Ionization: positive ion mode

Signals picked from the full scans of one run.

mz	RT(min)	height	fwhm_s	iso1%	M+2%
511.500	17.76	2.6e1	3	-	-
215.131	17.76	2.0e1	6	-	-
713.685	17.76	1.3e1	4	-	-
660.638	17.77	5.9e1	4	-	-
674.656	17.77	5.8e1	5	-	-
644.618	17.77	5.6e1	7	-	-
536.524	17.77	5.1e1	6	-	-
690.689	17.77	5.0e1	13	-	-
561.509	17.77	4.9e1	6	-	-
601.546	17.77	4.6e1	8	-	-
700.664	17.77	4.2e1	5	-	-
670.631	17.77	3.9e1	5	-	-
599.544	17.77	3.6e1	5	-	-
531.463	17.77	3.1e1	7	-	-
413.270	17.77	2.1e1	6	-	-
147.941	17.77	1.1e1	6	-	-
589.547	17.77	4.9e1	6	-	-
668.655	17.77	4.2e1	4	-	-
546.494	17.77	3.8e1	6	-	-
496.493	17.77	2.9e1	5	-	-
494.462	17.77	2.8e1	6	-	-
476.422	17.77	1.8e1	8	-	-
638.635	17.78	5.7e1	4	-	-
551.538	17.78	5.2e1	5	-	-
677.665	17.78	3.8e1	4	-	-
569.583	17.78	2.6e1	5	-	-
465.422	17.79	1.7e1	4	-	-
121.964	17.82	4.6e1	2	-	-
416.804	17.83	3.0e1	4	-	-
158.006	17.83	3.6e1	4	-	-
108.965	17.83	2.1e1	7	-	-
358.816	17.86	4.5e1	7	-	-
138.976	17.86	3.2e1	3	-	-
434.733	17.86	2.8e1	4	-	-
212.888	17.86	1.8e1	5	-	-
178.992	17.86	1.3e1	4	-	-
353.840	17.88	3.1e1	5	-	-
343.823	17.88	1.4e1	4	-	-
112.522	17.88	1.4e1	5	-	-
341.815	17.88	5.2e1	5	-	-
